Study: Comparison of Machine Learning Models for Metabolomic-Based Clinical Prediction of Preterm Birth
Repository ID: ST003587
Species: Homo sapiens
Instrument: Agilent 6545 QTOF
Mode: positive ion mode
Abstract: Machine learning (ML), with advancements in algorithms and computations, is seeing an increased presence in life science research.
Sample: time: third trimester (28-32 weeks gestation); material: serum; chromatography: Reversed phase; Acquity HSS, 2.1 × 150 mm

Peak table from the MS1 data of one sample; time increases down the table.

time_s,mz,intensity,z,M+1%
460,133.557,8.8e2,-,-
460,249.109,9.1e2,-,-
460,122.096,9.1e2,-,-
461,244.263,5.3e3,1,16
461,98.096,4.6e3,1,7
461,267.158,3.6e3,1,14
461,68.993,1.7e3,-,-
461,329.133,9.6e2,-,-
461,198.149,6.7e2,-,-
462,182.575,2.7e3,2,20
462,315.215,1.7e3,1,29
462,289.140,2.0e3,1,17
462,181.121,8.9e2,-,-
462,206.117,2.1e3,-,-
462,241.176,6.8e2,-,-
463,343.294,2.2e3,1,21
463,203.104,1.8e3,1,15
463,395.202,1.1e3,1,27
463,285.257,2.8e3,1,23
463,519.291,6.7e2,-,-
464,231.062,3.3e3,1,13
464,268.188,1.8e3,-,-
464,297.130,1.2e3,-,-
464,163.038,1.1e3,-,-
464,411.197,1.1e3,-,-
464,228.195,4.2e3,1,13
464,132.003,1.8e3,-,-
465,423.197,3.7e3,1,18
465,208.133,5.0e3,-,-
465,271.190,3.7e3,1,13
465,289.200,3.3e3,1,16
465,164.077,7.5e2,-,-
465,333.165,1.2e3,-,-
466,184.590,1.5e3,-,-
466,180.102,7.1e2,-,-
466,147.030,8.0e2,-,-
466,329.194,1.1e3,-,-
467,347.145,9.3e2,-,-
467,302.267,1.8e3,1,25
467,347.181,1.1e3,-,-
468,363.213,9.2e2,-,-
468,263.161,4.2e3,-,-
469,394.218,1.1e3,-,-
469,81.520,8.9e2,-,-
469,281.171,2.4e3,1,18
469,235.130,2.0e3,-,-
469,172.170,2.0e3,-,-
470,283.151,2.6e3,1,16
470,242.283,9.7e2,-,-
470,313.161,2.4e3,1,16
470,344.278,6.7e2,-,-
471,255.065,3.8e3,1,12
471,405.187,1.0e3,-,-
471,180.136,2.6e3,-,-
471,623.390,9.1e2,-,-
471,253.176,3.0e3,1,19
471,391.207,2.4e3,1,26
471,61.007,8.5e2,-,-
471,461.272,8.2e2,-,-
472,393.187,2.1e3,1,23
472,250.114,1.4e3,-,-
472,351.214,1.2e3,-,-
472,339.214,8.4e2,-,-
472,443.262,7.4e2,-,-
472,247.166,1.6e3,-,-
472,251.124,2.5e3,-,-
472,601.365,7.9e2,-,-
473,411.197,3.5e3,1,22
473,377.192,9.3e2,-,-
473,381.187,3.0e3,1,17
473,397.181,1.4e3,1,19
473,492.318,7.4e2,-,-
473,579.363,1.4e3,-,-
473,557.338,1.1e3,1,28
473,209.114,1.1e3,-,-
473,257.173,7.5e2,-,-
474,535.338,2.2e3,-,-
474,491.313,3.1e3,-,-
474,403.265,4.4e3,1,20
475,359.239,2.1e3,1,20
475,447.290,4.2e3,1,19
475,343.173,2.0e3,-,-
475,322.200,1.7e3,1,22
475,357.165,9.6e2,-,-
475,344.180,8.8e2,-,-
475,513.813,8.0e2,2,54
475,341.191,6.7e2,-,-
476,439.192,1.9e3,1,26
476,535.827,9.1e2,-,-
476,226.120,8.5e2,-,-
476,309.166,2.0e3,-,-
476,305.170,1.5e3,-,-
476,557.840,8.1e2,-,-
477,315.213,2.4e3,-,-
477,238.179,1.2e3,-,-
477,413.136,2.1e3,1,20
477,513.312,1.6e3,-,-
477,158.519,1.2e3,2,27
477,328.150,9.6e2,-,-
477,633.253,9.6e2,-,-
477,491.801,7.9e2,-,-
477,347.040,2.9e3,2,42
477,302.999,2.7e3,-,-
477,178.013,2.2e3,2,23
477,129.001,1.7e3,-,-
477,171.026,1.1e3,-,-
477,162.038,1.1e3,-,-
477,150.513,1.0e3,-,-
477,175.024,8.4e2,-,-
477,319.989,7.9e2,-,-
478,219.047,3.1e3,1,15
478,150.016,3.0e3,-,-
478,179.014,2.3e3,2,28
478,236.073,8.1e2,-,-
478,259.533,7.3e2,-,-
478,180.963,2.1e3,-,-
478,469.286,1.7e3,2,52
478,459.068,1.2e3,-,-
478,180.011,1.2e3,-,-
479,292.187,1.2e3,-,-
479,298.200,1.2e3,-,-
479,289.176,2.0e3,1,19
479,181.158,9.3e2,-,-
479,687.369,8.4e2,-,-
479,323.181,8.1e2,-,-
479,385.221,4.3e3,1,16
479,225.196,4.0e3,1,13
479,440.275,3.9e3,1,18
479,367.210,2.9e3,1,18
479,212.088,1.6e3,-,-
480,247.177,1.5e3,-,-
480,462.258,1.3e3,1,32
480,402.247,8.7e2,-,-
480,447.775,7.3e2,-,-
480,286.273,2.2e3,1,17
480,172.170,5.3e3,1,9
480,194.151,7.7e2,-,-
481,425.260,1.3e3,-,-
481,294.203,1.2e3,-,-
481,273.145,2.0e3,-,-
481,205.120,1.7e3,-,-
481,251.161,1.5e3,-,-
481,405.186,8.5e2,-,-
481,188.083,6.8e2,-,-
482,379.171,1.2e3,-,-
482,359.218,9.9e2,-,-
482,255.159,4.0e3,1,15
482,299.122,9.2e2,-,-
483,361.197,1.9e3,1,26
483,281.135,8.3e2,-,-
483,369.187,7.4e2,-,-
484,225.148,1.0e3,-,-
484,247.129,2.2e3,1,14
484,274.273,9.7e2,-,-
485,297.166,4.0e3,1,16
485,160.956,7.4e2,-,-
485,223.130,1.0e3,-,-
485,158.962,4.5e3,-,-
485,289.140,3.1e3,1,14
485,249.145,3.1e3,-,-
485,332.182,1.3e3,-,-
486,275.161,1.9e3,-,-
486,447.275,1.2e3,-,-
486,353.192,2.8e3,1,16
486,84.960,1.6e3,-,-
486,261.109,1.4e3,-,-
487,307.187,1.3e3,1,26
487,212.088,1.1e3,-,-
488,385.220,1.2e3,-,-
488,199.169,7.6e2,-,-
488,417.244,6.7e2,-,-
488,425.213,5.7e3,1,17
488,435.234,1.1e3,-,-
489,330.166,1.1e3,-,-
489,267.120,1.0e3,-,-
489,265.104,3.3e3,1,13
489,271.130,1.2e3,-,-
489,347.218,1.0e3,-,-
489,325.161,1.3e3,-,-
489,156.578,1.1e3,-,-
490,286.273,3.5e3,1,16
490,142.976,1.0e3,-,-
490,233.114,2.8e3,1,14
490,305.171,1.1e3,-,-
490,397.181,9.7e2,-,-
491,265.141,2.1e3,-,-
491,337.161,1.5e3,-,-
491,369.223,2.0e3,-,-
491,307.150,1.2e3,-,-
491,397.217,7.5e2,-,-
491,343.186,6.9e2,-,-
492,230.112,9.9e2,-,-
492,450.319,1.7e3,1,30
492,285.064,1.6e3,-,-
492,302.304,1.4e3,1,23
492,383.173,1.1e3,-,-
492,257.070,1.1e3,-,-
492,379.207,1.1e3,-,-
492,224.095,9.9e2,-,-
492,157.083,8.8e2,-,-
